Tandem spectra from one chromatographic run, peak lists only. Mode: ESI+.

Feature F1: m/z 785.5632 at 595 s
x: [184.067, 146.977, 782.542, 723.468, 599.480, 783.545, 185.070, 577.499, 724.473]
i: [999, 191, 150, 92, 75, 71, 50, 50, 42]

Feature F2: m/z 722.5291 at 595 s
x: [722.534, 184.066, 578.499, 719.470, 226.945, 579.508, 719.976, 185.070, 146.977, 397.264, 216.912]
i: [999, 230, 76, 58, 47, 38, 29, 27, 26, 19, 18]

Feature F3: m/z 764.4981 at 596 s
x: [184.067, 623.487, 185.070, 624.491, 761.564, 627.515]
i: [999, 157, 146, 81, 72, 62]

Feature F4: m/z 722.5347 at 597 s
x: [722.531, 184.067, 578.505, 719.464, 226.940, 719.984, 164.000, 361.265, 579.499, 107.081]
i: [999, 218, 89, 40, 27, 25, 22, 19, 19, 16]

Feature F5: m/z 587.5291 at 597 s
x: [587.530, 585.378, 585.709, 226.945, 158.956, 129.985, 216.915]
i: [999, 166, 165, 55, 26, 20, 20]

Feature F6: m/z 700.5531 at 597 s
x: [264.259, 265.263, 226.944, 282.270, 520.494, 184.067, 252.259, 682.540, 502.484, 521.490, 158.958]
i: [999, 291, 216, 163, 145, 112, 105, 94, 76, 56, 47]

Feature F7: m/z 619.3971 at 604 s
x: [619.401, 539.988, 558.008, 477.968, 616.555, 226.942, 158.959, 164.916, 393.954]
i: [999, 191, 107, 100, 94, 92, 82, 67, 59]

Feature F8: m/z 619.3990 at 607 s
x: [619.401, 539.989, 558.000, 477.976, 617.432, 164.915, 216.914, 142.934, 90.972, 475.980, 616.635]
i: [999, 366, 149, 116, 100, 79, 74, 72, 70, 69, 68]

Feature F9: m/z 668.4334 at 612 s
x: [668.432, 226.942, 158.960, 362.922, 283.255, 90.976, 311.289, 294.936]
i: [999, 519, 252, 72, 67, 60, 60, 59]

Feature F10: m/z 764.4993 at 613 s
x: [184.067, 623.484, 624.488, 226.943, 164.003, 761.155, 621.467, 120.962, 762.487, 625.491, 761.490, 760.825, 185.071, 354.269, 218.912, 761.821, 91.051, 95.082, 216.917, 239.229, 313.265, 158.958, 86.094]
i: [999, 646, 280, 203, 172, 105, 103, 85, 82, 81, 80, 75, 72, 70, 57, 55, 53, 53, 51, 47, 45, 45, 40]

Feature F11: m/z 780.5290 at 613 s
x: [184.068, 146.977, 780.531, 721.460, 597.464, 723.477, 575.488, 598.471, 576.492, 226.944, 722.458, 86.094, 724.485, 599.486, 216.914, 577.506, 164.986, 158.961, 721.389, 600.488]
i: [999, 567, 559, 341, 280, 204, 202, 140, 102, 100, 99, 98, 87, 79, 77, 63, 62, 60, 56, 51]

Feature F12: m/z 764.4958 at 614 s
x: [184.068, 623.487, 624.487, 761.151, 226.944, 185.071, 164.002, 762.483, 625.490, 760.820, 354.269, 761.480, 621.482, 158.960, 131.083, 719.441, 313.269, 385.263, 761.535, 120.960, 627.510, 622.465, 216.915, 93.068, 86.093, 265.952, 105.068]
i: [999, 991, 453, 200, 165, 130, 122, 115, 107, 99, 93, 78, 70, 69, 66, 64, 62, 62, 61, 58, 56, 51, 46, 46, 44, 44, 41]

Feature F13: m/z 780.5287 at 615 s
x: [184.068, 146.977, 780.530, 597.468, 721.457, 722.461, 723.468, 575.490, 86.094, 598.469, 576.491, 577.501, 599.484, 724.475, 216.916, 265.953, 776.836]
i: [999, 610, 550, 307, 279, 182, 174, 165, 147, 131, 89, 88, 76, 61, 50, 46, 41]

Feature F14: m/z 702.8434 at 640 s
x: [226.945, 158.960, 362.914, 294.931, 90.974, 265.958]
i: [999, 256, 105, 54, 52, 42]

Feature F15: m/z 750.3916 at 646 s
x: [709.364, 711.365, 710.368, 712.363, 226.946, 216.916]
i: [999, 491, 461, 166, 93, 41]

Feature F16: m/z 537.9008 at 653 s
x: [264.262, 282.273, 265.264, 252.263, 129.984, 265.956, 536.325, 158.958]
i: [999, 165, 148, 115, 72, 55, 43, 40]

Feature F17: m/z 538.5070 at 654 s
x: [264.262, 265.266, 282.273, 252.262, 129.983, 536.324, 266.269]
i: [999, 209, 187, 119, 79, 43, 41]

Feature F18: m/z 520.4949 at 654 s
x: [264.263, 265.265, 282.274, 252.263, 216.917, 158.959, 90.974, 226.945, 218.912, 517.362]
i: [999, 195, 125, 108, 85, 80, 74, 53, 50, 46]

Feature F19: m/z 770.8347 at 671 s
x: [226.947, 158.962, 362.919, 430.906, 265.957, 294.933, 164.003, 727.457, 626.508, 90.975]
i: [999, 205, 202, 131, 106, 76, 55, 52, 47, 46]

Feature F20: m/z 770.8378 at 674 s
x: [226.947, 362.920, 158.961, 430.905, 90.975, 265.957, 727.453, 294.933]
i: [999, 223, 132, 119, 68, 68, 65, 64]

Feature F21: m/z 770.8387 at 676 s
x: [226.947, 362.921, 158.962, 430.905, 294.933, 265.956, 90.974, 727.458, 227.950, 120.964, 728.448, 745.829, 626.504, 164.007]
i: [999, 251, 136, 125, 77, 67, 66, 55, 53, 46, 44, 44, 42, 41]

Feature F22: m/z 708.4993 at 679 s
x: [607.381, 663.443, 551.321, 495.257, 608.387, 664.449, 552.326, 226.946, 496.264, 665.447, 439.197, 609.389, 265.955, 129.983, 495.197, 90.975]
i: [999, 971, 713, 592, 436, 378, 230, 189, 183, 113, 100, 94, 90, 83, 55, 44]

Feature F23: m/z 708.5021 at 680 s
x: [607.381, 551.319, 663.446, 495.256, 664.448, 608.387, 552.324, 496.258, 665.454, 226.947, 439.196, 609.387, 265.957, 553.324, 497.269, 708.505]
i: [999, 899, 767, 713, 419, 399, 277, 184, 126, 122, 120, 91, 86, 73, 54, 48]

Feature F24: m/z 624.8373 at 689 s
x: [622.020, 226.947, 216.921, 158.960, 90.975, 129.983, 218.914, 623.023, 540.003, 265.957, 420.886]
i: [999, 765, 465, 364, 178, 145, 134, 124, 97, 65, 52]

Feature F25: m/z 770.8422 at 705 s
x: [226.948, 362.920, 158.961, 430.909, 294.934, 265.957, 90.975, 227.951, 727.462]
i: [999, 185, 142, 113, 80, 68, 63, 53, 53]

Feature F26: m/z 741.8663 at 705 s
x: [265.958, 226.948, 129.986, 599.497, 401.929, 362.924, 158.961, 197.969, 600.492, 266.963, 294.929, 313.269, 333.946, 469.921, 239.233, 601.495]
i: [999, 592, 267, 255, 216, 173, 146, 98, 90, 78, 70, 67, 58, 49, 47, 47]

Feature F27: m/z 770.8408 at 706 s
x: [226.948, 362.922, 158.962, 430.908, 265.958, 90.975, 294.935, 227.950]
i: [999, 169, 160, 121, 104, 68, 61, 44]

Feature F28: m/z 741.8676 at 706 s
x: [265.958, 226.949, 599.497, 158.963, 90.976, 129.984, 197.974, 600.494, 362.920, 401.931, 266.960, 200.950, 294.933, 313.266, 469.915]
i: [999, 856, 243, 198, 159, 159, 110, 107, 101, 96, 71, 62, 59, 56, 48]

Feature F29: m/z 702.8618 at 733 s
x: [226.950, 158.963, 362.925, 430.913, 294.937, 90.976, 184.072]
i: [999, 220, 150, 77, 67, 61, 43]

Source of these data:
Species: Mus musculus
MS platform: impact
Preparation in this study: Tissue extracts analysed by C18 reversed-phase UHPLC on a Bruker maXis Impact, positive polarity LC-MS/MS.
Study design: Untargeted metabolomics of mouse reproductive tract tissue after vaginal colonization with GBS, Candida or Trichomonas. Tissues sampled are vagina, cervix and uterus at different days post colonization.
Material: cervix
Method: C18 RP-UHPLC positive maXis Impact
Repository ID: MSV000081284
